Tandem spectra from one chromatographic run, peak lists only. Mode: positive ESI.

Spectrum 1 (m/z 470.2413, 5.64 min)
- LARGE [30-100%]: 345.1527
- MEDIUM [10-30%]: 180.1076 346.1574
- SMALL [0-10%]: 126.0938 138.0562 151.0776 152.0547 162.0947 166.0533 166.0932 168.1040 187.1520 228.0906 233.1657 266.1215 271.1068 272.1084 281.1354 282.1491 284.1434 285.1317 293.2013 309.1310 317.1572 327.1449 347.1595 348.1679 468.1807

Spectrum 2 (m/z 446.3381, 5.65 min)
- LARGE [30-100%]: 428.3269 429.3308 430.3415
- MEDIUM [10-30%]: 128.0744
- SMALL [0-10%]: 100.0770 123.0839 133.1011 135.1208 140.1099 149.1351 156.1060 159.1200 161.1367 162.1423 168.1064 180.1056 231.1234 255.2160 256.2158 271.2115 273.2293 274.2298 303.1821 327.1398 344.1808 383.3066 410.3157 431.3447

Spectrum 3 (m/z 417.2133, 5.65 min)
- LARGE [30-100%]: 232.1023 292.1243
- MEDIUM [10-30%]: 107.0509 108.0858 126.0943 168.1048 180.1063 186.0962 192.1069 220.0994 293.1260 295.1512 417.2138
- SMALL [0-10%]: 110.0710 116.0745 123.0471 131.0485 133.0927 152.0733 162.0993 189.1042 191.1128 204.1070 213.0891 233.1126 246.1170 264.1243 357.1875

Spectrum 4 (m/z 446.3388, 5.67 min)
- LARGE [30-100%]: 273.2284 428.3265 429.3301 430.3415
- MEDIUM [10-30%]: 128.0740 161.1359 255.2153 431.3438
- SMALL [0-10%]: 129.0761 136.0665 140.1124 145.1055 147.1211 149.1327 156.1048 157.1061 158.1224 162.1388 163.1134 166.0882 171.1239 180.1082 253.2029 256.2181 271.2121 272.2151 274.2299 410.3164

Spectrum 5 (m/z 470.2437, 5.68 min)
- LARGE [30-100%]: 180.1065 345.1527
- MEDIUM [10-30%]: 107.0880 168.1052 181.1088 221.1491 253.1994 301.1545 315.1759
- SMALL [0-10%]: 108.0851 161.0611 165.0971 166.0578 166.0885 173.1384 183.0697 196.1485 213.1672 215.0704 215.1155 273.1322 309.1198 330.1393 346.1541 347.1572 348.0917 349.1809 437.3267

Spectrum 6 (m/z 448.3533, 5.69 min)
- LARGE [30-100%]: 430.3428 431.3457
- MEDIUM [10-30%]: 273.2277
- SMALL [0-10%]: 100.0791 119.0876 128.0735 131.0856 136.0678 140.1110 147.1205 156.1052 159.1204 161.1367 164.1152 173.1364 180.1061 255.2157 256.2196 274.2305 275.2309 400.3311 412.3359 413.3259 428.3258 429.3290 432.3508 448.3546

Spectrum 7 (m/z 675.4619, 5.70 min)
- LARGE [30-100%]: 180.1050 199.1845 213.1631 227.1793 326.2509
- MEDIUM [10-30%]: 168.1048 185.1320 185.1672 207.1127 214.1665 236.1432 237.1282 284.1971 300.1475 324.1209 327.2553 335.1678 367.2202 397.2902 411.3373 430.3355 439.3368 482.2418 500.2437 510.3749 617.3215
- SMALL [0-10%]: 157.1362 518.2585

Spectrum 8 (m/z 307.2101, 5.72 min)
- LARGE [30-100%]: 122.1002 182.1226
- MEDIUM [10-30%]: 164.1115 247.1868
- SMALL [0-10%]: 105.0735 107.0766 108.0837 109.0912 110.0988 119.0891 121.0679 121.0914 123.1036 126.0942 136.1155 147.0843 165.0952 165.1130 180.1064 183.1254 220.1384 248.1883

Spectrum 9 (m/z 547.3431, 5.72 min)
- LARGE [30-100%]: 272.1581 297.1677 298.1753 422.2546 547.3419
- MEDIUM [10-30%]: 299.1780 423.2596
- SMALL [0-10%]: 124.0783 126.0954 180.1063 213.1433 225.1439 239.1593 243.1525 254.1128 255.1535 271.1509 273.1621 283.1499 300.1867 372.1594 397.2436 404.2384 406.2277 420.2399 421.2455 424.2628 545.3307

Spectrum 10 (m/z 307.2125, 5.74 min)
- LARGE [30-100%]: 122.1006 182.1230
- MEDIUM [10-30%]: 164.1114 183.1254 247.1872
- SMALL [0-10%]: 105.0726 107.0760 108.0841 109.0918 110.0988 119.0882 121.0919 123.1037 126.0945 136.1155 147.0853 165.0962 180.1077 248.1905

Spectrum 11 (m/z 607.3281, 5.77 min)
- LARGE [30-100%]: 180.1060 303.1775
- MEDIUM [10-30%]: 304.1798
- SMALL [0-10%]: 124.0782 125.0801 136.0784 164.0742 168.1050 179.0995 181.1093 182.0853 182.1169 287.1439 301.1596 302.1664 305.1853 313.1681 315.1433 317.1566 330.1092 345.1950 347.1684 359.2045 464.2307 482.2410 483.2393 484.2625 485.2511

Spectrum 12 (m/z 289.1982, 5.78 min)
- LARGE [30-100%]: 91.0559 190.1623 199.1257 200.1348
- MEDIUM [10-30%]: 90.9051 101.0632 101.0792 107.0503 108.0840 112.0242 122.0969 150.0332 153.0650 157.1098 161.0852 162.0717 169.0487 177.0946 182.1175 185.1302 188.0736 191.1598 198.0685 199.1779 211.1549 226.0922 255.1560 287.1274

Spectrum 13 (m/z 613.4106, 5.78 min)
- LARGE [30-100%]: 180.1057 182.1215 307.2089
- MEDIUM [10-30%]: 164.1096 181.1091 183.1245 247.1864 308.2119
- SMALL [0-10%]: 122.0989 124.0809 156.0838 166.0902 168.1029 229.0940 248.1902 289.2014 291.1802 303.1786 304.1782 305.1901 306.1949 309.2135 317.1477 319.1706 329.1930 345.1523 468.2561 595.3525

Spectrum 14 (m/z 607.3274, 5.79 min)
- LARGE [30-100%]: 180.1057 303.1764
- MEDIUM [10-30%]: 181.1086 304.1787
- SMALL [0-10%]: 121.0904 124.0791 136.0796 138.0934 164.0743 166.0907 182.0854 287.1455 301.1596 305.1851 315.1381 316.1433 317.1566 347.1731 358.1946 359.2000 482.2393 483.2439

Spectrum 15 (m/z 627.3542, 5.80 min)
- LARGE [30-100%]: 180.1054 327.1379 377.1782 378.1838 484.2546 502.2655
- MEDIUM [10-30%]: 202.0869 301.1631 303.1741 325.1639 335.1714 359.1695 361.1873 363.1616 466.2450 467.2465 485.2579 503.2692 591.3320
- SMALL [0-10%]: 126.0939 168.1023 181.1106 194.1204 289.1624 424.2369 468.2565 470.2717 593.3524

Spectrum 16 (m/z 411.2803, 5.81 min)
- LARGE [30-100%]: 180.1036 411.2829
- MEDIUM [10-30%]: 105.0726 107.0514 121.1022 126.0964 152.1095 166.0906 168.1045 180.0587 182.1217 189.1310 197.1432 215.1523 220.1279 225.1277 229.0815 233.1004 265.0981 270.8104 273.0437 281.1392 289.1202 293.1999 296.1487 305.1396 376.1759 409.2806

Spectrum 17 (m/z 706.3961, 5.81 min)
- LARGE [30-100%]: 706.3984
- MEDIUM [10-30%]: 581.3142
- SMALL [0-10%]: 140.0408 145.0639 168.1054 180.1056 181.1120 182.1220 247.1097 289.1235 290.1308 329.1960 343.1755 344.1776 361.1823 400.2273 411.2018 412.2088 431.1962 433.2036 439.1951 456.2243 507.2689 580.3098 582.3125 583.3137 703.4283 704.3824

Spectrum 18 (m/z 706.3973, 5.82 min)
- LARGE [30-100%]: 706.3971
- MEDIUM [10-30%]: 581.3132
- SMALL [0-10%]: 126.0929 129.1055 180.1049 275.1884 289.1219 290.1304 303.1746 343.1711 344.1777 379.1782 411.2650 431.1992 439.1955 440.2004 454.2117 456.2220 457.2174 464.2234 468.2615 520.2752 539.3038 564.2823 582.3142 703.3797 704.3741 704.4230

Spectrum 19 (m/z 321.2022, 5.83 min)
- LARGE [30-100%]: 121.0675 321.2031
- SMALL [0-10%]: 91.0565 92.0600 105.0695 106.0428 122.0704 136.1097 174.0938 175.1160 179.0890 180.1057 188.1099 194.1204 199.1266 199.1545 200.1329 201.1363 212.1188 229.1385 230.1460 231.1496 243.1202 273.0490 281.1790

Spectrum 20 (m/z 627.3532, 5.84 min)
- LARGE [30-100%]: 168.1045 180.1047 303.1757 327.1335 377.1752 502.2648 593.3429
- MEDIUM [10-30%]: 126.0922 166.0902 182.0833 184.0970 196.0990 210.1182 293.1904 299.1442 301.1586 305.1571 329.1572 335.1617 343.1756 344.1892 378.1827 466.2364 467.2532 468.2611 470.2822 471.2933 484.2554

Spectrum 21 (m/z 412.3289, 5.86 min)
- LARGE [30-100%]: 168.1046
- MEDIUM [10-30%]: 108.0824 120.0837 121.0925 123.0461 126.0882 130.0683 131.0836 145.1033 147.0867 150.0944 166.0887 169.1087 178.0942 180.1039 202.1308 209.0861 212.1026 253.1004 255.2235 272.1297 290.1512 290.1814 293.1885 299.1895 312.2621 345.1868 410.1304

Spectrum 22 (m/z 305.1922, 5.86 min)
- LARGE [30-100%]: 122.0978 180.1040 182.1213
- MEDIUM [10-30%]: 105.0729 120.0861 136.0779 136.1157 138.0933 164.0746 164.1084 247.1851
- SMALL [0-10%]: 91.0583 97.0686 106.0674 121.0687 121.0922 123.1014 124.0800 126.0964 134.1009 135.0764 150.0583 165.1161 168.1086 177.0852 179.0969 181.1090 288.1331

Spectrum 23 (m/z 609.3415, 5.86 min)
- LARGE [30-100%]: 180.1048 303.1757 359.2043 484.2907
- MEDIUM [10-30%]: 181.1084 304.1788 360.2072 485.2943
- SMALL [0-10%]: 124.0779 126.0938 130.0549 164.0742 166.0909 194.1237 287.1363 301.1620 305.1878 311.1765 316.1566 317.1586 317.1960 319.1721 345.1804 347.1649 464.2308 468.2650 486.2814 607.3381

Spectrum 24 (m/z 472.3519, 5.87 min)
- LARGE [30-100%]: 135.0841 147.1191 150.0942 161.1361 168.1030 180.1045 255.2157 273.2252 274.2298 345.1827 412.2301 412.3232
- MEDIUM [10-30%]: 107.0889 120.0858 124.0810 138.0916 149.0587 149.1002 159.1184 163.1088 187.1469 199.1487 199.1553 201.1663 215.0991 281.1587 346.1460 458.2950

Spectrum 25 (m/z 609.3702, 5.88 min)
- LARGE [30-100%]: 180.1051 303.1756 484.2894
- MEDIUM [10-30%]: 181.1078 359.2059 609.3771
- SMALL [0-10%]: 124.0765 126.0948 164.0748 166.0909 168.1037 182.0827 194.1210 287.1421 289.1605 299.1523 301.1572 304.1788 305.1625 317.1567 319.1668 347.1621 358.1894 360.2105 464.2212 485.2932 486.2865 607.3070

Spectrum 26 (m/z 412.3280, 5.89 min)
- LARGE [30-100%]: 108.0779 112.0794 120.0835 123.0480 133.0680 133.1015 147.0426 147.0848 166.0899 168.1069 180.1038 183.1079 191.1080 199.0859 213.0676 224.1050 225.0846 248.1327 255.2140 259.1307 267.1419 287.1472 293.1961 339.1753 345.2107 392.1717 410.1692 410.2237

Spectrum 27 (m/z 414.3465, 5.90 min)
- LARGE [30-100%]: 414.3444
- MEDIUM [10-30%]: 112.0773 139.0840 161.1351 168.1033 169.1101 180.1053 273.2275 412.2547
- SMALL [0-10%]: 109.1024 111.0812 140.1116 147.1194 149.1030 166.0934 173.0990 213.1712 233.1144 264.0976 272.1319 274.2264 285.1147 345.1867 394.3262 396.3394 397.3294 412.2969 412.3291

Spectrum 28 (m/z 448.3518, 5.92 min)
- LARGE [30-100%]: 273.2260 430.3412
- MEDIUM [10-30%]: 156.1035 161.1342 162.1411 180.1048 255.2162 274.2305 353.2574 431.3437 448.3505
- SMALL [0-10%]: 105.0725 133.0679 145.1038 147.1189 159.1193 163.1161 166.0880 181.1047 193.1262 215.1118 256.2214 265.1752 271.2050 401.3101 412.3261 428.3248 432.3430

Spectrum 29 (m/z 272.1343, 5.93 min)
- LARGE [30-100%]: 198.0910 199.1026 212.1112 226.1264 257.1094 272.1343
- MEDIUM [10-30%]: 105.0685 107.0491 133.1032 148.9875 149.1528 169.0871 170.0984 188.1114 196.1093 197.0851 197.1198 200.1087 207.1471 208.0493 210.0928 213.1146 220.1889 227.1269 234.0909 254.1196 261.1373 270.3167

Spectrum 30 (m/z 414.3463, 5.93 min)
- LARGE [30-100%]: 112.0772 180.1049 414.3456
- MEDIUM [10-30%]: 108.0854 114.0720 124.1150 126.0964 134.0988 137.0661 139.0377 145.1030 147.1196 161.1349 166.0869 168.1047 169.1059 180.0493 183.1203 198.0620 204.0830 206.0839 213.1503 260.1104 269.0873 270.1644 290.1510 345.1812 412.2735

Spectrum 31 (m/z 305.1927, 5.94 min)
- LARGE [30-100%]: 122.0992 138.0928 164.0741 180.1049 182.1194
- MEDIUM [10-30%]: 120.0826 122.0626 124.0788 136.0797 164.1063 166.0898 179.0991 181.1059
- SMALL [0-10%]: 91.0533 108.0855 115.0591 121.0707 121.0904 134.0952 136.1151 160.1174 165.0783 175.1156 182.0799 183.1236 231.1138 244.0973 255.1246

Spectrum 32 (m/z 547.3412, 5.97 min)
- LARGE [30-100%]: 299.1815 300.1839
- MEDIUM [10-30%]: 180.1055 547.3380
- SMALL [0-10%]: 133.0668 148.0796 168.1065 181.1089 189.1705 212.1086 213.1251 272.1155 295.1535 297.1677 298.1760 301.1900 320.1980 327.1752 349.0995 374.2044 375.1682 395.2062 422.2528 423.2577 424.2652 425.2650 530.3488 545.3344

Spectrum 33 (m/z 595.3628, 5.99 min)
- LARGE [30-100%]: 344.1788 345.1879 470.2748 471.2772 595.3627
- MEDIUM [10-30%]: 180.1058 343.1737 346.1906 468.2604 469.2605 593.3484
- SMALL [0-10%]: 126.0933 150.0936 161.0656 166.0889 168.1054 285.1636 285.1931 290.1129 300.1883 301.1603 302.1682 303.1751 327.1742 329.1619 452.2688 467.2484 472.2788

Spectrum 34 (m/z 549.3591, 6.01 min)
- LARGE [30-100%]: 299.1833 300.1917 549.3586
- MEDIUM [10-30%]: 301.1948 424.2707 425.2769
- SMALL [0-10%]: 227.1584 285.1664 302.1980 426.2831 427.2859

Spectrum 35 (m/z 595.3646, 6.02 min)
- LARGE [30-100%]: 344.1815 345.1878 468.2604 470.2755 471.2805 593.3458 595.3615
- MEDIUM [10-30%]: 107.0511 133.0677 166.0904 180.1043 281.1226 299.1351 301.1642 329.1572 343.1708 346.1927 469.2641
- SMALL [0-10%]: 126.0938 253.1245 263.1096 282.1344 300.1866 303.1747 330.1624 466.2454 467.2463 472.2746

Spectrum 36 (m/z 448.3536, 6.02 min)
- LARGE [30-100%]: 180.1055 255.2166 273.2268 430.3421 431.3419
- MEDIUM [10-30%]: 161.1364 168.1034 274.2254 305.1947 345.1848 383.3035 448.3522
- SMALL [0-10%]: 100.0785 108.0847 126.0931 133.1042 147.1194 156.1049 157.1040 162.1407 173.1347 213.1727 250.1164 256.2201 287.1817 288.1872 428.3246 430.2821

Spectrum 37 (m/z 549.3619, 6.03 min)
- LARGE [30-100%]: 299.1839 300.1925 549.3594
- MEDIUM [10-30%]: 301.1945 424.2704 425.2777
- SMALL [0-10%]: 227.1598 241.1743 271.1494 285.1660 300.7580 302.1967 352.2475 426.2821 427.2862

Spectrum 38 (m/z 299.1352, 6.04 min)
- LARGE [30-100%]: 107.0514 133.0674 145.0676
- MEDIUM [10-30%]: 103.0578 105.0713 108.0544 121.0675 134.0721 144.0579 245.1009 248.0890 263.1131
- SMALL [0-10%]: 115.0577 117.0725 127.0567 131.0548 131.0896 135.0451 146.0707 147.0845 149.0618 159.0858 174.0724 202.0810 217.1091 220.0884 233.1021 264.1179

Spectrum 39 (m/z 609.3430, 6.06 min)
- LARGE [30-100%]: 180.1057 303.1774
- MEDIUM [10-30%]: 181.1085
- SMALL [0-10%]: 124.0784 136.0774 138.0938 164.0722 179.0963 182.0845 182.1093 183.0868 257.1329 287.1455 293.1872 299.1496 304.1798 305.1850 317.1565 343.1699 344.1780 347.1695 361.1841 482.1555 482.2357 484.2579 485.2600 486.2671

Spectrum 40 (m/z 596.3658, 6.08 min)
- LARGE [30-100%]: 300.1488 345.1878 468.2514 470.2751 471.2791
- MEDIUM [10-30%]: 166.0912 180.1060 299.1452 301.1509 346.1906 466.2427 467.2443 469.2557 593.3442 594.3470 596.3664
- SMALL [0-10%]: 129.1057 181.1105 244.1361 285.1560 287.1412 289.1574 293.1914 302.1526 343.1718 344.1807 347.1896 472.2729

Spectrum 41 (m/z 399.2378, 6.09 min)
- LARGE [30-100%]: 168.1057
- MEDIUM [10-30%]: 107.0516 108.0837 150.0947 169.1086 274.1501 275.1814 293.1929
- SMALL [0-10%]: 108.0560 109.0871 122.0988 126.0940 151.0980 166.0896 167.0942 170.1114 180.1050 214.1276 233.1698 272.1342 276.1814 294.1945

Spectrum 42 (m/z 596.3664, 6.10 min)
- LARGE [30-100%]: 345.1895 470.2769
- MEDIUM [10-30%]: 180.1051 346.1913 468.2483 469.2596 471.2801 596.3633
- SMALL [0-10%]: 126.0944 166.0905 168.1059 181.1090 192.1086 271.1128 273.1294 285.1146 293.1896 299.1466 300.1494 301.1515 303.1833 344.1834 345.2573 467.2484 471.3547 472.2781 593.3403 594.3576

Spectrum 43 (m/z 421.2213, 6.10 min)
- LARGE [30-100%]: 421.2203
- MEDIUM [10-30%]: 107.0510 168.1090 295.1526 296.1309
- SMALL [0-10%]: 108.0823 113.0996 115.0717 121.1046 122.1029 133.0668 148.0751 152.1073 167.0874 180.1070 192.1075 194.1231 206.0590 207.0587 224.0669 242.0719 277.1302 307.1131 313.0966 315.1774 330.1294 361.1526 375.1549

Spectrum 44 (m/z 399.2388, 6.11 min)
- LARGE [30-100%]: 168.1061
- MEDIUM [10-30%]: 107.0521 108.0838 150.0943 274.1497 293.1929
- SMALL [0-10%]: 108.0558 109.0869 122.0992 126.0940 151.0976 166.0892 167.0968 169.1086 180.1058 214.1268 233.1689 275.1811 276.1846 294.1942

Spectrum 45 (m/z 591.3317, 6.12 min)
- LARGE [30-100%]: 299.1457 466.2442
- MEDIUM [10-30%]: 467.2478 591.3322
- SMALL [0-10%]: 126.0926 160.0811 168.1019 180.1052 271.1470 281.1345 300.1492 301.1569 303.1694 332.1215 334.1960 343.1759 344.1780 345.1881 348.2166 406.2179 407.2227 448.2258 464.2246 465.2346 468.2475 469.2439 470.2766 589.3150

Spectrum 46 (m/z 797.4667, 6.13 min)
- LARGE [30-100%]: 168.1054 293.1922 399.2361
- MEDIUM [10-30%]: 274.1482 275.1813 294.1945 400.2383
- SMALL [0-10%]: 107.0512 108.0841 126.0933 129.1046 150.0930 169.1062 180.1037 233.1722 272.1329 276.1836 295.1970 305.1978 381.2133 401.2422 421.2183 422.2252 423.2372

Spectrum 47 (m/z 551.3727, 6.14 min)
- LARGE [30-100%]: 301.1976 426.2854 551.3720
- MEDIUM [10-30%]: 300.1895 302.1999 427.2886
- SMALL [0-10%]: 122.1002 126.0946 136.1136 166.0886 180.1040 181.1089 259.1859 299.1808 303.1791 303.2021 424.2666 425.2771 428.2916 549.3566

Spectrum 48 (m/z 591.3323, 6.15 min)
- LARGE [30-100%]: 299.1464 466.2459
- MEDIUM [10-30%]: 180.1048 344.1774 345.1873 467.2475 470.2743 591.3283
- SMALL [0-10%]: 120.0836 134.0998 166.0866 168.1051 181.1051 281.1328 300.1465 330.1004 332.1205 333.1933 351.1671 419.1937 449.1518 449.2144 450.1668 457.2093 464.2371 465.2345 468.1683 468.2509

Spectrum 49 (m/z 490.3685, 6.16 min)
- LARGE [30-100%]: 273.2278 430.3430 490.3657
- MEDIUM [10-30%]: 161.1362 255.2165 383.3039 412.3315 431.3451 472.3535
- SMALL [0-10%]: 121.0678 135.0834 147.0830 147.1195 156.1055 159.1204 161.0995 162.1391 164.1109 165.0946 178.1264 179.1112 256.2199 274.2307 384.3069 401.3155 413.3341 432.3476 473.3564

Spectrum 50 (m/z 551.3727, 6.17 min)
- LARGE [30-100%]: 300.1893 301.1977 426.2857 427.2874 551.3712
- MEDIUM [10-30%]: 299.1826 302.1992
- SMALL [0-10%]: 122.0979 126.0920 134.0982 136.1154 150.0907 166.0892 180.1049 181.1088 203.0874 231.0993 255.1891 283.1873 285.1676 303.1770 303.1893 303.2018 424.2668 425.2753 426.3930 428.2906 549.3560

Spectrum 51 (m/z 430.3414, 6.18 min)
- LARGE [30-100%]: 146.0300 166.0899 168.1058 180.1059 272.1369 291.1823 412.3283
- MEDIUM [10-30%]: 100.0250 107.0509 138.0938 147.1194 150.0953 154.0948 166.1214 167.0957 181.1043 214.1341 228.1032 258.1168 273.1659 274.1662 292.1773 300.1203 314.0706 397.2170 413.3317 414.3385 428.2914

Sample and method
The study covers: Homo sapiens, Rattus norvegicus
Mass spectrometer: maXis
Preparation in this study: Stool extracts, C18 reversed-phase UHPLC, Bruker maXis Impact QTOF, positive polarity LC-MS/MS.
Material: stool
Method: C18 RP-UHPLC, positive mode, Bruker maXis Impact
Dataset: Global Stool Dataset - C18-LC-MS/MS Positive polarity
